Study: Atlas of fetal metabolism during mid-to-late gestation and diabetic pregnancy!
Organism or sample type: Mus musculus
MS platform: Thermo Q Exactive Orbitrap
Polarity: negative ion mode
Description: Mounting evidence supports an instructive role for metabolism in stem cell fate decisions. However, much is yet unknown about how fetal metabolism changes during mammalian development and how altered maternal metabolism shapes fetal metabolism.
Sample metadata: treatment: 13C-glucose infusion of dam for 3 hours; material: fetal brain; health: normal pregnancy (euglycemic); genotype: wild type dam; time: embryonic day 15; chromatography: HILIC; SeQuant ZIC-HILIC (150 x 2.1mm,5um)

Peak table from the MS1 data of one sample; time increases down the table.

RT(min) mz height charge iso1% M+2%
5.08 124.974 4.2e4 - - -
5.08 315.037 4.1e4 - - -
5.08 299.006 3.3e4 - - -
5.08 141.065 1.8e4 - - -
5.08 340.128 1.8e4 - - -
5.08 447.089 1.7e4 - - -
5.08 213.184 1.5e4 - - -
5.08 182.943 1.4e4 - - -
5.08 129.999 1.3e4 - - -
5.13 344.073 2.0e5 - - -
5.13 259.129 1.3e5 - - -
5.13 346.089 1.1e5 - - -
5.13 403.110 1.0e5 - - -
5.13 425.108 1.0e5 1 20 -
5.13 199.044 7.6e4 - - -
5.13 347.016 5.5e4 - - -
5.13 199.073 5.5e4 - - -
5.13 437.167 3.6e4 - - -
5.13 185.020 3.2e4 - - -
5.13 392.077 2.9e4 - - -
5.13 203.050 2.9e4 - - -
5.13 116.049 2.7e4 - - -
5.13 254.994 2.5e4 - - -
5.13 105.054 2.5e4 - - -
5.13 379.990 1.9e4 - - -
5.13 114.935 1.8e4 - - -
5.13 457.154 1.8e4 - - -
5.13 142.064 1.7e4 - - -
5.18 325.034 2.4e5 1 9 -
5.18 198.960 1.3e5 - - -
5.18 225.032 1.2e5 - - -
5.18 154.049 7.7e4 - - -
5.18 199.048 7.7e4 - - -
5.18 373.052 7.0e4 - - -
5.18 406.070 5.1e4 - - -
5.18 336.085 4.8e4 - - -
5.18 199.021 4.3e4 - - -
5.18 199.054 4.1e4 - - -
5.18 224.036 3.5e4 - - -
5.18 437.037 3.3e4 - - -
5.18 210.079 3.0e4 - - -
5.18 93.016 2.8e4 - - -
5.18 203.114 2.7e4 - - -
5.18 205.158 2.0e4 - - -
5.18 77.013 1.9e4 - - -
5.18 367.116 1.8e4 - - -
5.18 243.145 1.6e4 - - -
5.18 264.086 1.6e4 - - -
5.18 269.247 1.5e4 - - -
5.24 407.066 1.9e5 1 12 13
5.24 621.106 1.6e5 1 14 -
5.24 80.973 1.0e5 - - -
5.24 298.962 9.6e4 - - -
5.24 477.057 7.1e4 - - -
5.24 610.167 6.8e4 1 25 -
5.24 503.053 6.3e4 - - -
5.24 302.013 6.2e4 - - -
5.24 422.141 5.2e4 - - -
5.24 78.957 4.3e4 - - -
5.24 293.113 4.1e4 - - -
5.24 536.127 2.9e4 - - -
5.24 425.077 2.8e4 - - -
5.24 381.065 2.6e4 - - -
5.24 359.074 2.2e4 - - -
5.24 122.023 2.0e4 - - -
5.24 204.078 1.9e4 - - -
5.24 502.057 1.8e4 - - -
5.24 358.065 1.8e4 - - -
5.24 511.039 1.7e4 - - -
5.24 200.001 1.7e4 - - -
5.29 317.016 1.9e5 - - -
5.29 198.963 1.3e5 - - -
5.29 199.112 1.2e5 - - -
5.29 192.032 1.2e5 1 13 -
5.29 399.049 1.2e5 - - -
5.29 265.008 8.4e4 - - -
5.29 450.978 4.7e4 - - -
5.29 199.077 4.7e4 - - -
5.29 199.017 4.7e4 - - -
5.29 643.088 4.7e4 - - -
5.29 203.029 4.6e4 - - -
5.29 121.049 4.2e4 - - -
5.29 429.048 3.6e4 - - -
5.29 157.024 3.2e4 - - -
5.29 129.022 3.1e4 - - -
5.29 493.020 2.5e4 - - -
5.29 184.893 2.1e4 - - -
5.29 832.192 2.0e4 - - -
5.29 182.998 2.0e4 - - -
5.29 391.147 1.8e4 - - -
5.29 305.000 1.7e4 - - -
5.29 441.081 1.7e4 - - -
5.29 843.131 1.7e4 - - -
5.29 113.059 1.7e4 - - -
5.29 277.013 1.6e4 - - -
5.29 226.952 1.3e4 - - -
5.34 381.029 2.3e5 1 16 -
5.34 199.003 2.1e5 - - -
5.34 190.988 9.8e4 - - -
5.34 380.987 7.0e4 - - -
5.34 443.044 6.9e4 - - -
5.34 632.149 5.8e4 - - -
5.34 413.044 5.1e4 - - -
5.34 190.948 4.8e4 - - -
5.34 236.992 4.4e4 - - -
5.34 398.052 4.3e4 - - -
5.34 261.005 3.9e4 - - -
5.34 379.013 3.7e4 - - -
5.34 128.979 2.9e4 - - -
5.34 629.092 2.7e4 - - -
5.34 411.029 2.5e4 - - -
5.34 102.062 2.4e4 - - -
5.34 373.100 2.4e4 - - -
5.34 190.982 2.3e4 - - -
5.34 166.021 2.0e4 - - -
5.34 191.001 1.8e4 - - -
5.34 297.013 1.6e4 - - -
5.34 261.148 1.6e4 - - -
5.34 603.012 1.5e4 - - -
5.34 193.106 1.3e4 - - -
5.39 363.104 7.8e4 - - -
5.39 261.011 4.5e4 - - -
5.39 393.115 3.7e4 - - -
5.39 390.035 3.6e4 - - -
5.39 217.014 3.3e4 - - -
5.39 514.096 2.2e4 - - -
5.39 170.081 2.2e4 - - -
5.39 326.982 2.2e4 - - -
5.39 166.031 2.1e4 - - -
5.39 286.990 2.1e4 - - -
5.39 236.058 2.1e4 - - -
5.39 239.016 2.0e4 - - -
5.39 371.090 1.6e4 - - -
5.39 185.055 1.4e4 - - -
5.45 242.077 2.1e5 1 9 -
5.45 390.078 1.2e5 - - -
5.45 191.047 1.1e5 - - -
5.45 182.954 8.8e4 - - -
5.45 191.009 7.7e4 - - -
5.45 420.125 6.5e4 - - -
5.45 388.079 6.0e4 - - -
5.45 129.033 5.5e4 - - -
5.45 363.072 4.4e4 - - -
5.45 129.012 3.7e4 - - -
5.45 191.007 3.0e4 - - -
5.45 402.105 2.9e4 - - -
5.45 171.040 2.2e4 - - -
5.45 127.038 2.1e4 - - -
5.45 414.124 1.9e4 - - -
5.45 276.107 1.8e4 - - -
5.45 621.209 1.7e4 - - -
5.45 129.012 1.6e4 - - -
5.50 146.080 1.8e5 - - -
5.50 173.055 1.6e5 1 12 13
5.50 171.065 1.1e5 - - -
5.50 351.069 8.6e4 - - -
5.50 433.192 3.5e4 - - -
5.50 159.028 3.2e4 - - -
5.50 517.141 2.5e4 - - -
5.50 369.059 2.2e4 - - -
5.50 432.105 2.2e4 - - -
5.50 450.946 1.4e4 - - -
5.55 372.969 2.1e5 1 20 6
5.55 152.994 1.7e5 - - -
5.55 435.087 1.2e5 1 20 -
5.55 187.096 1.0e5 - - -
5.55 376.116 1.0e5 1 17 -
5.55 131.022 3.6e4 - - -
5.55 465.086 3.0e4 - - -
5.55 343.051 2.7e4 - - -
5.55 113.034 1.6e4 - - -
5.55 94.982 1.5e4 - - -
5.55 392.166 1.4e4 - - -
5.55 305.080 1.3e4 - - -
5.60 115.002 1.1e5 - - -
5.60 317.097 9.1e4 - - -
5.60 371.972 6.3e4 - - -
5.60 433.120 5.9e4 - - -
5.60 171.076 5.2e4 - - -
5.60 148.061 4.5e4 - - -
5.60 364.983 3.6e4 - - -
5.60 116.103 3.4e4 - - -
5.60 454.148 3.4e4 - - -
5.60 116.065 3.1e4 - - -
5.60 279.097 2.5e4 - - -
5.60 305.035 1.9e4 - - -
5.60 223.027 1.9e4 - - -
5.60 185.041 1.8e4 - - -
5.60 280.103 1.7e4 - - -
5.60 244.058 1.7e4 - - -
5.60 338.108 1.3e4 - - -
5.65 182.956 8.0e4 - - -
5.65 265.043 7.7e4 - - -
5.65 116.056 5.1e4 - - -
5.65 129.001 4.7e4 - - -
5.65 302.134 4.5e4 - - -
5.65 213.000 3.3e4 - - -
5.65 129.057 3.0e4 - - -
5.65 116.066 3.0e4 - - -
5.65 487.129 2.8e4 - - -
5.65 412.107 2.7e4 - - -
5.65 433.071 2.6e4 - - -
5.65 377.140 2.6e4 - - -
5.65 455.095 2.6e4 - - -
5.65 116.067 2.4e4 - - -
5.65 327.043 2.3e4 - - -
5.65 188.938 2.2e4 - - -
5.65 306.056 2.2e4 - - -
5.65 166.956 2.2e4 - - -
5.65 207.049 2.1e4 - - -
5.65 140.976 1.9e4 - - -
5.65 308.097 1.8e4 - - -
5.65 143.011 1.5e4 - - -
5.65 74.992 1.5e4 - - -
5.65 125.034 1.5e4 - - -
5.71 233.076 1.2e5 1 13 -
5.71 784.146 8.4e4 1 34 -
5.71 182.898 5.7e4 - - -
5.71 391.569 4.5e4 - - -
5.71 190.949 3.6e4 - - -
5.71 192.086 3.6e4 - - -
5.71 184.934 3.0e4 - - -
5.71 371.081 2.3e4 - - -
5.71 150.040 2.2e4 - - -
5.71 152.034 2.2e4 - - -
5.71 208.069 1.8e4 - - -
5.71 94.954 1.5e4 - - -
5.71 108.028 1.5e4 - - -
5.71 197.956 1.4e4 - - -
5.71 306.075 1.3e4 - - -
5.76 105.018 1.7e5 - - -
5.76 182.937 1.1e5 - - -
5.76 116.061 1.0e5 - - -
5.76 143.044 5.8e4 - - -
5.76 184.966 5.5e4 - - -
5.76 206.065 4.1e4 - - -
5.76 298.912 2.6e4 - - -
5.76 417.077 2.4e4 - - -
5.76 210.985 2.1e4 - - -
5.76 191.053 1.9e4 - - -
5.76 215.046 1.9e4 - - -
5.76 290.028 1.8e4 - - -
5.76 220.935 1.7e4 - - -
5.76 297.151 1.5e4 - - -
5.76 336.119 1.4e4 - - -
5.76 165.996 1.3e4 - - -
5.76 302.034 1.2e4 - - -
5.81 149.044 2.1e5 - - -
5.81 165.075 1.5e5 - - -
5.81 182.995 5.0e4 - - -
5.81 240.053 3.3e4 - - -
5.81 177.039 3.3e4 - - -
5.81 114.049 3.0e4 - - -
5.81 94.991 2.6e4 - - -
5.81 360.103 2.1e4 - - -
5.81 377.154 2.0e4 - - -
5.81 246.108 1.9e4 - - -
5.81 288.020 1.8e4 - - -
5.81 194.990 1.7e4 - - -
5.81 342.041 1.4e4 - - -
5.87 172.956 2.4e5 - - -
5.87 116.927 2.0e5 - - -
5.87 254.032 1.9e5 - - -
5.87 194.904 1.4e5 - - -
5.87 293.996 1.1e5 - - -
5.87 114.069 8.3e4 - - -
5.87 140.984 8.3e4 - - -
5.87 365.034 8.1e4 - - -
5.87 191.047 5.4e4 - - -
5.87 145.060 3.9e4 - - -
5.87 276.930 3.6e4 - - -
5.87 143.914 3.4e4 - - -
5.87 347.024 3.4e4 - - -
5.87 196.027 3.3e4 - - -
5.87 390.979 3.3e4 - - -
5.87 205.081 3.2e4 - - -
5.87 138.021 3.1e4 - - -
5.87 173.956 2.7e4 - - -
5.87 201.086 2.5e4 - - -
5.87 296.072 2.1e4 - - -
5.87 215.055 2.1e4 - - -
5.87 313.003 2.1e4 - - -
5.87 134.971 2.0e4 - - -
5.87 343.062 2.0e4 - - -
5.87 127.997 1.8e4 - - -
5.87 342.132 1.8e4 - - -
5.87 423.087 1.7e4 - - -
5.87 179.033 1.6e4 - - -
5.87 320.061 1.5e4 - - -
5.92 131.044 2.0e5 - - -
5.92 88.039 2.0e5 - - -
5.92 226.037 1.6e5 - - -
5.92 212.022 1.1e5 - - -
5.92 187.107 9.9e4 - - -
5.92 236.003 9.3e4 - - -
5.92 222.042 6.9e4 - - -
5.92 114.022 5.8e4 - - -
5.92 114.059 5.4e4 - - -
5.92 305.061 5.4e4 - - -
5.92 114.050 4.9e4 - - -
5.92 114.058 4.2e4 - - -
5.92 305.010 3.7e4 - - -
5.92 154.945 3.6e4 - - -
5.92 292.046 3.6e4 - - -
5.92 216.086 3.4e4 - - -
5.92 336.897 3.2e4 - - -
5.92 189.075 3.1e4 - - -
5.92 253.030 2.8e4 - - -
5.92 232.064 2.8e4 - - -
5.92 235.952 2.7e4 - - -
5.92 128.008 2.5e4 - - -
5.92 306.082 2.4e4 - - -
5.92 400.089 2.3e4 - - -
5.92 114.060 2.2e4 - - -
5.92 114.038 2.1e4 - - -
5.92 323.071 1.9e4 - - -
5.92 308.011 1.9e4 - - -
5.92 339.092 1.8e4 - - -
5.92 362.967 1.7e4 - - -
5.92 341.071 1.7e4 - - -
5.92 114.956 1.7e4 - - -
5.92 243.086 1.7e4 - - -
5.92 329.122 1.6e4 - - -
5.92 172.045 1.6e4 - - -
5.97 170.995 2.0e5 - - -
5.97 354.030 1.4e5 1 11 -
5.97 372.092 1.3e5 1 22 -
5.97 252.107 1.3e5 - - -
5.97 117.064 9.6e4 - - -
5.97 242.040 7.6e4 - - -
5.97 354.081 7.3e4 - - -
5.97 413.134 6.3e4 - - -
5.97 405.102 6.0e4 - - -
5.97 166.016 5.9e4 - - -
5.97 429.149 5.7e4 - - -
5.97 218.021 4.3e4 - - -
5.97 277.085 4.2e4 - - -
5.97 399.094 4.1e4 - - -
5.97 594.207 3.2e4 - - -
5.97 118.068 3.1e4 - - -
5.97 163.038 2.9e4 - - -
5.97 317.110 2.9e4 - - -
5.97 115.051 2.8e4 - - -
5.97 152.533 2.6e4 - - -
5.97 178.053 2.5e4 - - -
5.97 406.900 2.2e4 - - -
5.97 180.073 2.1e4 - - -
5.97 371.108 2.0e4 - - -
5.97 162.039 1.9e4 - - -
5.97 481.150 1.9e4 - - -
5.97 281.050 1.9e4 - - -
5.97 174.076 1.8e4 - - -
5.97 244.118 1.6e4 - - -
5.97 215.102 1.5e4 - - -
5.97 174.953 1.5e4 - - -
6.02 334.990 1.8e5 1 11 -
6.02 348.085 1.6e5 1 20 24
6.02 239.002 1.6e5 - - -
6.02 316.979 9.4e4 - - -
6.02 135.012 7.6e4 - - -
6.02 114.040 6.5e4 - - -
6.02 167.011 6.1e4 - - -
6.02 229.047 4.8e4 - - -
6.02 333.993 4.8e4 - - -
6.02 114.018 3.6e4 - - -
6.02 369.097 3.6e4 - - -
6.02 217.118 3.4e4 - - -
6.02 135.018 3.3e4 - - -
6.02 238.006 3.3e4 - - -
6.02 182.979 3.3e4 - - -
6.02 282.083 3.3e4 - - -
6.02 191.037 2.6e4 - - -
6.02 333.010 2.3e4 - - -
6.02 112.039 2.1e4 - - -
6.02 332.133 1.9e4 - - -
6.02 223.071 1.8e4 - - -
6.02 260.128 1.3e4 - - -
6.02 134.959 1.3e4 - - -
6.08 295.082 2.2e5 1 17 -
6.08 132.028 2.1e5 - - -
6.08 211.038 1.2e5 - - -
6.08 252.064 1.2e5 1 17 19
6.08 135.045 1.1e5 - - -
6.08 159.076 1.1e5 - - -
6.08 308.993 1.1e5 - - -
6.08 273.027 8.9e4 - - -
6.08 135.069 7.8e4 - - -
6.08 294.086 5.6e4 - - -
6.08 114.086 5.2e4 - - -
6.08 331.069 4.1e4 - - -
6.08 330.065 3.4e4 - - -
6.08 378.102 3.1e4 - - -
6.08 338.002 3.0e4 - - -
6.08 324.055 2.5e4 - - -
6.08 160.023 2.4e4 - - -
6.08 156.076 2.1e4 - - -
6.08 255.034 1.7e4 - - -
6.08 311.113 1.7e4 - - -
6.13 114.042 8.2e4 - - -
6.13 220.081 8.0e4 - - -
